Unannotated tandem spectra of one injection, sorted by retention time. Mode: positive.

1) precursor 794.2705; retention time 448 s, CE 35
794.2703 <100>
792.4273 <25>
790.7493 <23>
790.4761 <28>
738.9064 <21>
714.3875 <28>
714.0533 <43>
713.7197 <24>
682.3636 <35>
671.7006 <32>
671.3671 <42>
671.0330 <46>
647.3497 <20>
626.8336 <24>
149.6257 <20>
149.6157 <30>
149.6054 <23>
136.0752 <37>

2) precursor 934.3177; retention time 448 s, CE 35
934.3154 <62>
932.2565 <29>
932.1559 <23>
932.0139 <39>
931.3076 <23>
930.7935 <26>
930.5568 <30>
928.6334 <24>
928.1307 <25>
802.7551 <27>
802.4198 <30>
750.3399 <23>
178.2883 <100>
136.0751 <27>

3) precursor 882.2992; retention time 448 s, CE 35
882.2876 <97>
880.2936 <78>
879.8992 <62>
879.0875 <55>
878.4055 <55>
877.2390 <44>
862.1273 <47>
861.9566 <58>
861.7880 <69>
802.7548 <36>
802.4205 <82>
802.0866 <57>
759.0724 <39>
738.9034 <50>
671.3672 <39>
178.2924 <100>
178.2823 <44>
136.0750 <52>

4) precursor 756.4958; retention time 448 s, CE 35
756.4988 <50>
754.8658 <22>
754.7756 <31>
753.8285 <29>
739.3979 <27>
738.9629 <24>
738.8979 <29>
738.8198 <38>
714.0522 <31>
713.7206 <35>
682.8639 <25>
682.3629 <30>
671.7007 <25>
671.3657 <42>
671.0333 <34>
512.7692 <31>
178.2891 <100>
136.0753 <39>

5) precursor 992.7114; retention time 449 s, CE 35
992.7087 <100>
991.1407 <33>
990.6423 <30>
989.8371 <38>
940.4047 <57>
940.3117 <33>
940.2224 <37>
940.1299 <37>
919.9734 <32>
136.0752 <40>

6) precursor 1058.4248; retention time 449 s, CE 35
1058.4215 <68>
1056.6095 <41>
1056.1548 <60>
1055.9558 <37>
1055.6707 <35>
1055.5031 <43>
1054.9031 <51>
1053.4640 <45>
1052.8121 <34>
1041.6025 <35>
1038.2766 <37>
1034.3436 <56>
1034.2468 <48>
1034.1423 <44>
237.1338 <35>
178.2943 <57>
178.2841 <100>
117.6310 <37>

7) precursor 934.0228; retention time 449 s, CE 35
932.0186 <37>
931.8875 <24>
931.7831 <27>
931.5944 <31>
931.4075 <28>
930.2023 <31>
802.4174 <24>
802.0864 <23>
178.2864 <100>

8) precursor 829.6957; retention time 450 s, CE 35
829.6989 <100>
827.8243 <3>
827.6989 <4>
827.5740 <4>
827.4482 <4>
827.3258 <3>
827.1968 <2>
824.1963 <2>
817.4459 <2>
817.3187 <4>
817.1936 <4>
817.0681 <6>
816.9434 <5>
816.8182 <4>
213.0867 <2>
187.1076 <2>
129.1020 <5>
120.0805 <2>

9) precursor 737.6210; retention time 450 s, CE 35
737.6204 <100>
736.0603 <3>
735.9518 <4>
735.8420 <5>
735.7303 <4>
735.6203 <5>
735.5078 <3>
732.6144 <2>
726.7270 <4>
726.6160 <4>
726.5035 <5>
726.3923 <5>
726.2812 <4>
726.1712 <3>
724.5043 <2>
187.1073 <2>
129.1017 <3>
120.0803 <2>

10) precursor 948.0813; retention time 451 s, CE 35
948.0803 <100>
946.0789 <2>
945.9359 <3>
945.7946 <5>
945.6499 <7>
945.5085 <4>
945.3655 <4>
941.7895 <3>
941.6501 <3>
933.9328 <5>
933.7885 <6>
933.6450 <5>
933.5023 <5>
933.3575 <4>
933.2155 <3>
314.1343 <3>
213.0864 <3>
129.1018 <7>

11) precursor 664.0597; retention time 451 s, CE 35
664.0579 <100>
662.5591 <3>
662.4596 <4>
662.3589 <7>
662.2594 <4>
662.1599 <4>
662.0590 <4>
659.5560 <3>
654.2557 <3>
654.1555 <3>
654.0550 <4>
653.9545 <6>
653.8555 <6>
653.7547 <6>
653.6548 <3>
187.1074 <3>
129.1018 <4>
120.0804 <3>

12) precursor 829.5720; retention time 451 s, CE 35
829.5710 <100>
827.8217 <2>
827.6940 <4>
827.5703 <6>
827.4465 <5>
827.3217 <2>
824.3189 <2>
824.1923 <2>
817.3154 <2>
817.1904 <7>
817.0642 <5>
816.9391 <4>
816.8130 <3>
816.6912 <3>
213.0864 <2>
187.1072 <2>
178.2902 <2>
129.1017 <4>

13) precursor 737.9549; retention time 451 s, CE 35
737.9509 <100>
736.1744 <4>
736.0653 <4>
735.9530 <7>
735.8400 <7>
735.7298 <9>
735.6191 <8>
735.5085 <7>
732.6172 <4>
726.7276 <6>
726.6158 <4>
726.5043 <13>
726.3934 <9>
726.2824 <9>
726.1694 <4>
187.1074 <4>
129.1018 <7>
120.0803 <5>

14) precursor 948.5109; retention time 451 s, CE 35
948.5065 <100>
946.0804 <6>
945.9332 <6>
945.7933 <10>
945.6468 <10>
945.5102 <8>
934.2183 <7>
934.0733 <7>
933.9302 <8>
933.7875 <10>
933.6442 <10>
933.5034 <9>
933.3593 <10>
933.2156 <5>
314.1340 <6>
213.0863 <8>
178.2854 <7>
129.1017 <16>

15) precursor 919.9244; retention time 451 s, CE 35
919.9277 <100>
917.6357 <4>
917.5044 <3>
917.3541 <3>
917.2093 <3>
889.4865 <3>
889.3431 <3>
889.1995 <3>
889.0569 <4>
240.1345 <2>
215.1025 <4>
187.1077 <17>
178.2890 <5>
129.1020 <9>
120.0805 <3>

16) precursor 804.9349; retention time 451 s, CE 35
804.9329 <100>
803.1824 <2>
803.0571 <2>
802.9322 <2>
802.8085 <4>
802.6802 <2>
802.5568 <2>
791.8020 <2>
778.4208 <1>
778.2967 <2>
778.1708 <4>
778.0444 <2>
777.9194 <1>
228.0974 <1>
215.1020 <3>
187.1073 <14>
129.1018 <5>
120.0803 <2>

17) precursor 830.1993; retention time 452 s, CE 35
830.1951 <100>
827.9465 <10>
827.8201 <13>
827.6957 <11>
827.5695 <16>
827.4426 <13>
824.0699 <6>
817.5662 <6>
817.4396 <12>
817.3158 <14>
817.1915 <9>
817.0640 <19>
816.9395 <10>
213.0864 <6>
187.1072 <7>
178.2872 <8>
129.1017 <15>
120.0803 <6>

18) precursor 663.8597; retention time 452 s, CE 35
663.8581 <100>
662.3574 <10>
662.2595 <2>
662.1577 <6>
662.0564 <5>
661.9598 <3>
659.6540 <3>
659.5587 <2>
659.3544 <3>
658.2531 <4>
656.9504 <3>
654.0539 <6>
653.9529 <5>
653.8525 <9>
653.7570 <4>
187.1074 <3>
129.1017 <5>
120.0802 <4>

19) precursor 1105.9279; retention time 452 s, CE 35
1105.9233 <100>
1103.5881 <4>
1103.4192 <4>
1103.2539 <5>
1103.0902 <5>
1102.9232 <5>
1102.7557 <4>
1088.7542 <3>
1088.5797 <3>
1088.4205 <3>
1069.7445 <2>
1069.0792 <2>
314.1342 <3>
213.0863 <3>
178.2931 <2>
129.1017 <6>
122.8792 <3>
122.8607 <2>

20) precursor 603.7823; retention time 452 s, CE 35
603.7806 <100>
602.2329 <7>
602.1436 <6>
601.9612 <8>
600.5972 <4>
600.4153 <3>
600.3231 <4>
598.5008 <4>
594.6860 <9>
594.5949 <7>
594.5035 <6>
594.4127 <7>
594.3200 <4>
149.6280 <4>
149.6181 <6>
149.6077 <5>
129.1017 <6>
120.0803 <6>

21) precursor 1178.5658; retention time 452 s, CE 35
1178.5627 <50>
1142.3005 <19>
1142.1768 <22>
1142.0487 <27>
1122.2963 <19>
1122.1702 <18>
1122.0463 <29>
1121.9207 <41>
1121.7944 <32>
1121.6688 <18>
1098.5964 <18>
1097.5931 <27>
292.1027 <37>
274.0918 <100>
204.0863 <40>
186.0759 <29>
138.0547 <19>
126.0547 <24>

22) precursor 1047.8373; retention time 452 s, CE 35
1047.8333 <13>
1015.2684 <11>
997.5958 <11>
997.3734 <12>
997.2596 <14>
292.1022 <35>
275.0948 <14>
274.0914 <100>
217.0813 <21>
204.0859 <44>
189.0865 <11>
186.0756 <30>
161.0915 <17>
144.0650 <15>
138.0544 <15>
126.0545 <21>

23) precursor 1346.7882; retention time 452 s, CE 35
1346.7844 <100>
1305.4883 <26>
1305.3456 <27>
1305.2020 <40>
1305.0568 <32>
1304.9115 <21>
1282.3385 <20>
1282.1960 <22>
1282.0511 <25>
1281.9071 <26>
1281.7627 <16>
1097.5935 <28>
292.1029 <23>
274.0920 <63>
204.0865 <28>
186.0760 <24>
138.0548 <17>
126.0548 <19>

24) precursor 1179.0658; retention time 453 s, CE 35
1179.0706 <19>
1142.3053 <20>
1122.4253 <17>
1122.2986 <19>
1122.1730 <32>
1122.0461 <21>
1121.9231 <29>
1121.7965 <27>
1098.5979 <18>
1097.5955 <26>
292.1026 <34>
274.0916 <100>
217.0814 <18>
204.0861 <45>
186.0757 <27>
144.0651 <18>
138.0545 <18>
126.0545 <23>

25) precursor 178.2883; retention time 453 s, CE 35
161.1726 <28>
127.9792 <29>
95.8755 <26>
91.0540 <58>
73.0280 <36>
55.9341 <100>
45.0333 <34>
43.0177 <90>

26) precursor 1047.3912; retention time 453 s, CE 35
1015.3774 <10>
997.4838 <21>
997.3699 <10>
997.2610 <16>
366.1389 <10>
292.1022 <34>
275.0948 <10>
274.0914 <100>
217.0813 <20>
204.0859 <41>
189.0863 <11>
186.0756 <27>
178.2880 <24>
161.0915 <14>
144.0650 <16>
138.0544 <14>
126.0545 <18>

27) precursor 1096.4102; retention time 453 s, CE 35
1096.4072 <100>
1094.4109 <5>
1094.2791 <5>
1085.7798 <5>
1085.6525 <6>
1085.5292 <7>
1085.3999 <11>
1085.2760 <11>
1085.1516 <6>
1076.9004 <5>
1076.6486 <7>
1076.5228 <5>
937.5059 <4>
838.4376 <6>
217.0813 <12>
189.0862 <7>
178.2921 <10>
161.0914 <9>

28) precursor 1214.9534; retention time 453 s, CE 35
1214.9502 <37>
1178.9420 <11>
1178.8162 <16>
1178.6892 <22>
1178.5652 <24>
1178.4388 <20>
1178.3125 <12>
1097.5947 <15>
292.1031 <33>
275.0955 <12>
274.0923 <100>
217.0820 <13>
204.0866 <23>
197.0444 <10>
186.0762 <16>
167.0338 <13>
126.0549 <16>
121.0283 <10>

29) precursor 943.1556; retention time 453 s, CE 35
897.8368 <10>
292.1025 <32>
275.0950 <16>
274.0916 <100>
217.0814 <19>
204.0861 <49>
189.0865 <12>
186.0757 <28>
161.0916 <23>
149.6160 <13>
149.6057 <10>
144.0651 <14>
138.0545 <14>
126.0545 <18>

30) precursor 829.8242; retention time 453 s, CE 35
829.8201 <100>
827.8179 <3>
827.6927 <4>
827.5695 <3>
827.4409 <3>
827.3183 <4>
824.4430 <3>
824.0672 <3>
817.4410 <4>
817.3138 <5>
817.1897 <7>
817.0641 <4>
816.9400 <4>
213.0861 <2>
187.1073 <2>
178.2861 <9>
129.1017 <6>
120.0803 <2>

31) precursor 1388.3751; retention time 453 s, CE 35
1388.3680 <100>
1347.3636 <19>
1347.2183 <29>
1347.0732 <42>
1346.9297 <48>
1346.7841 <58>
1346.6404 <46>
1346.4962 <31>
1346.3512 <17>
1098.5963 <14>
1097.5930 <29>
292.1029 <25>
274.0920 <77>
217.0818 <13>
204.0865 <26>
186.0760 <20>
138.0548 <14>
126.0548 <20>

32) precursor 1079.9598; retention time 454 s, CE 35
1079.9569 <17>
1047.7235 <13>
292.1024 <35>
275.0948 <11>
274.0915 <100>
217.0815 <12>
204.0860 <23>
197.0439 <10>
186.0757 <12>
178.2858 <11>
167.0334 <11>
126.0545 <15>

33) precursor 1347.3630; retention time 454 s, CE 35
1347.3622 <79>
1305.9178 <31>
1305.6326 <43>
1305.4871 <36>
1305.3468 <52>
1305.1995 <72>
1282.4775 <30>
1282.1957 <60>
1282.0502 <49>
1281.9072 <33>
1098.5969 <39>
1097.5940 <43>
292.1024 <36>
274.0915 <100>
204.0860 <45>
186.0756 <40>
178.2845 <37>
126.0544 <31>

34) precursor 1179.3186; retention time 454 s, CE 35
1142.5544 <18>
1142.4261 <17>
1142.2992 <22>
1122.2921 <27>
1122.1682 <33>
1122.0431 <31>
1121.9185 <20>
1097.5934 <21>
292.1021 <28>
274.0913 <100>
204.0860 <40>
186.0756 <30>
149.6199 <28>
149.6098 <34>
149.5999 <18>
144.0650 <22>
138.0543 <18>
126.0544 <28>

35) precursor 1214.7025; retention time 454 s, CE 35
1214.6982 <29>
1178.8162 <21>
1178.6890 <26>
1178.5645 <15>
1178.4406 <17>
1178.3132 <15>
1158.3090 <11>
1098.5986 <11>
1097.5951 <23>
292.1025 <32>
274.0916 <100>
217.0814 <12>
204.0861 <26>
197.0439 <10>
186.0757 <17>
167.0334 <11>
126.0545 <16>
121.0279 <10>

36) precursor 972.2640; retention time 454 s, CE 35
292.1026 <31>
275.0950 <11>
274.0917 <100>
217.0817 <11>
204.0863 <25>
186.0758 <12>
178.2872 <22>
167.0336 <10>
161.0918 <14>
126.0547 <11>

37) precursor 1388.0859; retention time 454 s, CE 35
1388.0785 <81>
1347.2216 <20>
1347.0768 <44>
1346.9318 <59>
1346.7878 <96>
1346.6417 <72>
1346.4951 <68>
1346.3481 <17>
1305.0559 <18>
1281.9077 <17>
1098.5969 <21>
1097.5948 <42>
292.1024 <29>
274.0917 <100>
204.0862 <30>
186.0758 <24>
178.2855 <19>
126.0545 <24>

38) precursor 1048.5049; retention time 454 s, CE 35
1015.4871 <18>
997.9279 <13>
997.7132 <15>
997.5942 <18>
997.4826 <19>
292.1025 <40>
275.0940 <16>
274.0913 <100>
217.0813 <24>
204.0859 <45>
186.0755 <25>
178.2948 <25>
178.2851 <94>
167.0334 <12>
138.0545 <17>
126.0544 <16>

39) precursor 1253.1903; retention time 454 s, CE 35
1253.1813 <100>
1240.5973 <4>
1240.3206 <5>
1240.1711 <5>
1239.8892 <4>
1230.1720 <4>
1229.8809 <6>
1212.6202 <4>
1098.5930 <8>
1097.5908 <17>
217.0813 <11>
189.0863 <6>
161.0914 <5>
149.6227 <5>
149.6126 <7>
149.6023 <5>
139.2409 <3>
139.2250 <4>

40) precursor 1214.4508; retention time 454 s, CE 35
1178.6915 <21>
1178.5680 <26>
1178.4390 <27>
1178.3114 <27>
1158.3080 <11>
1121.7999 <10>
1097.5950 <22>
292.1025 <28>
275.0954 <10>
274.0916 <100>
217.0815 <11>
204.0861 <23>
197.0440 <10>
186.0757 <17>
178.2930 <12>
178.2831 <10>
167.0333 <12>
126.0545 <16>

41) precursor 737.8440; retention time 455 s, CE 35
737.8411 <100>
736.0626 <4>
735.9521 <5>
735.7288 <8>
735.6166 <3>
735.5056 <3>
731.1681 <3>
726.8359 <2>
726.6145 <7>
726.5016 <4>
726.3912 <8>
726.2819 <4>
726.1700 <4>
726.0569 <2>
187.1073 <3>
178.2874 <7>
129.1017 <5>
120.0803 <3>

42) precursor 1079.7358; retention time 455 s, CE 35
1079.7396 <10>
1047.9508 <10>
1047.8375 <12>
1047.6111 <10>
292.1027 <30>
275.0948 <12>
274.0917 <100>
217.0816 <16>
204.0861 <25>
186.0757 <16>
178.2890 <35>
167.0335 <11>
138.0545 <10>
126.0546 <19>
121.0280 <9>

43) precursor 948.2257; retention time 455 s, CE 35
948.2221 <100>
946.2130 <3>
945.9324 <5>
945.7969 <7>
945.6524 <6>
945.5038 <4>
945.3611 <4>
942.2214 <3>
933.9302 <4>
933.7856 <3>
933.6444 <4>
933.5038 <4>
933.3544 <3>
933.0783 <2>
314.1342 <2>
213.0863 <3>
129.1017 <8>
120.0803 <3>

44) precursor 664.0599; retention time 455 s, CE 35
664.0574 <100>
662.5573 <2>
662.4581 <4>
662.3551 <5>
662.2604 <2>
662.1584 <3>
662.0569 <3>
659.3524 <2>
654.2535 <3>
654.1525 <3>
654.0546 <2>
653.9525 <5>
653.8525 <7>
653.7529 <6>
653.6536 <4>
178.2856 <3>
129.1017 <3>
120.0803 <3>

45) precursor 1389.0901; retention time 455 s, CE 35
1389.0883 <21>
1347.3612 <24>
1347.2151 <26>
1347.0721 <42>
1346.9246 <26>
1346.7830 <43>
1098.5944 <21>
1097.5879 <26>
292.1024 <27>
274.0914 <100>
217.0811 <19>
204.0859 <33>
186.0756 <18>
149.6241 <25>
149.6144 <35>
149.6042 <24>
138.0543 <19>
126.0545 <23>

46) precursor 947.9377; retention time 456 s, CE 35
947.9360 <100>
946.0753 <5>
945.9360 <6>
945.7961 <4>
945.6488 <6>
945.5088 <7>
942.0740 <4>
941.9219 <3>
941.7883 <4>
933.9305 <5>
933.6433 <10>
933.5004 <7>
933.2158 <5>
933.0751 <6>
213.0864 <5>
178.2897 <10>
129.1017 <10>
120.0803 <3>

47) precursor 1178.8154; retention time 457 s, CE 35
1178.8159 <42>
1142.4279 <20>
1142.1818 <22>
1142.0538 <26>
1122.2971 <20>
1122.1713 <28>
1122.0469 <30>
1121.9208 <22>
1121.7947 <30>
1098.5979 <18>
1097.5952 <23>
292.1025 <34>
274.0917 <100>
204.0861 <43>
186.0757 <29>
178.2909 <24>
138.0545 <21>
126.0545 <23>

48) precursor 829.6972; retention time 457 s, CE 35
829.6949 <100>
827.6944 <4>
827.5670 <3>
827.4435 <4>
827.3184 <3>
827.1943 <2>
824.1914 <2>
824.0672 <2>
817.3150 <3>
817.1901 <3>
817.0637 <6>
816.9382 <6>
816.8136 <2>
816.5635 <2>
213.0863 <2>
187.1073 <2>
129.1017 <4>
120.0803 <2>

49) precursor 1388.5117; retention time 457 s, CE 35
1388.5186 <100>
1347.3636 <23>
1347.2213 <29>
1347.0764 <53>
1346.9325 <59>
1346.7888 <54>
1346.6432 <55>
1346.4991 <44>
1323.9266 <19>
1098.5983 <21>
1097.5955 <34>
292.1027 <30>
274.0918 <90>
217.0816 <17>
204.0862 <34>
186.0757 <22>
138.0546 <18>
126.0546 <24>

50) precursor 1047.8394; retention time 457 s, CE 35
1015.7158 <15>
1015.4954 <14>
1015.1569 <16>
997.3726 <17>
366.1384 <15>
292.1023 <35>
274.0914 <100>
217.0813 <21>
204.0860 <48>
186.0756 <31>
161.0916 <16>
144.0650 <17>
138.0545 <26>
126.0545 <20>

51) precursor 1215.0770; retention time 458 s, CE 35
1215.0792 <45>
1179.0681 <18>
1178.9396 <24>
1178.8165 <25>
1178.6908 <24>
1178.5653 <21>
1178.4392 <29>
1178.3113 <19>
1158.4353 <14>
1097.5953 <22>
292.1026 <35>
275.0950 <13>
274.0917 <100>
204.0862 <29>
186.0757 <18>
178.2902 <24>
138.0544 <13>
126.0544 <18>

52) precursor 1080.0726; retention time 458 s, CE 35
1080.0668 <13>
1076.6313 <12>
1047.6155 <15>
1047.4984 <15>
997.2598 <10>
657.2336 <11>
366.1381 <13>
292.1021 <35>
274.0914 <100>
217.0815 <10>
204.0859 <27>
186.0756 <15>
167.0332 <14>
138.0545 <21>
126.0544 <17>

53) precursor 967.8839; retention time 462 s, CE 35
967.8806 <90>
966.0007 <31>
965.8799 <36>
965.7545 <45>
965.6301 <35>
965.5054 <76>
965.3835 <22>
702.3401 <36>
416.2129 <100>
248.1235 <34>
216.0971 <21>
213.1589 <26>
185.1644 <50>
147.0759 <40>
136.0751 <34>
120.0803 <47>

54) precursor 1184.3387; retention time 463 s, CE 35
1184.3354 <100>
1182.3373 <27>
1182.2147 <24>
1182.0835 <31>
1177.7263 <32>
1156.9725 <26>
1147.9475 <33>
1126.6277 <24>
416.2131 <100>
274.0916 <44>
248.1234 <27>
204.0860 <43>
186.0758 <27>
178.2931 <54>
178.2798 <33>
147.0759 <33>
138.0544 <36>
136.0751 <24>

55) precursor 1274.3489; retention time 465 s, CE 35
1274.3497 <100>
1272.2028 <4>
1272.0593 <4>
1253.4873 <3>
874.4877 <3>
761.4047 <5>
575.3040 <4>
462.2195 <5>
358.1722 <6>
354.1772 <3>
230.1136 <9>
226.1187 <4>
141.6403 <3>
141.6244 <4>
141.6087 <4>
141.5928 <4>
141.5771 <3>
129.1020 <6>

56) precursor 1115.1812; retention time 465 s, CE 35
1115.1804 <100>
1113.3062 <15>
1112.9302 <15>
1097.1748 <17>
1097.0483 <20>
1096.9249 <24>
1096.7972 <22>
875.4889 <14>
874.4858 <26>
761.4026 <31>
575.3026 <22>
462.2189 <32>
358.1714 <16>
230.1132 <17>
148.0600 <24>
129.1018 <19>
120.0803 <17>

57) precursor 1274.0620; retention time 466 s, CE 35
1274.0649 <100>
1272.0674 <6>
1271.9194 <8>
1253.4912 <5>
1253.3463 <5>
874.4886 <5>
761.4058 <7>
575.3050 <6>
462.2201 <7>
358.1724 <9>
230.1136 <12>
226.1186 <5>
178.2879 <7>
141.6243 <6>
141.6085 <8>
141.5928 <9>
141.5769 <6>
129.1019 <8>

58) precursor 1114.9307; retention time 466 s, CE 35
1114.9261 <100>
1113.1752 <40>
1097.1742 <55>
1097.0482 <51>
1096.9211 <51>
1096.7952 <39>
1096.6708 <36>
874.4848 <53>
761.4020 <63>
575.3019 <43>
462.2185 <66>
358.1712 <32>
230.1130 <35>
148.0599 <56>
129.1017 <40>

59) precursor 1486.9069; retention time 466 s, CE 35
1486.9104 <100>
761.4049 <5>
729.2888 <4>
598.2475 <4>
575.3043 <5>
469.2044 <6>
462.2194 <7>
358.1722 <7>
354.1771 <6>
230.1135 <15>
226.1186 <7>
178.2843 <4>
165.2284 <4>
165.2098 <5>
165.1913 <6>
165.1728 <5>
129.1018 <9>
119.0811 <4>

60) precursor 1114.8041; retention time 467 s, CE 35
1114.7975 <45>
1112.9265 <21>
1096.9218 <38>
1096.7939 <43>
875.4892 <22>
874.4843 <51>
761.4017 <52>
575.3019 <42>
462.2185 <55>
358.1703 <29>
230.1134 <36>
178.2906 <100>
148.0598 <35>
129.1017 <35>
120.0803 <34>

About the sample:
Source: Homo sapiens
Mass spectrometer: Thermo Orbitrap Fusion Lumos Tribrid
Study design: Bone marrow serum from leukemia patients 28 days after CD19 CAR T cell therapy was profiled by untargeted metabolomics. The design compares long-term with short-term responders to find immunometabolic determinants of lasting response.
Material: bone marrow serum
Clinical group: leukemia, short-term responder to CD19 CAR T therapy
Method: reversed-phase positive
Time: day 28 after CAR T infusion
Treatment: CD19 CAR T cell therapy
Data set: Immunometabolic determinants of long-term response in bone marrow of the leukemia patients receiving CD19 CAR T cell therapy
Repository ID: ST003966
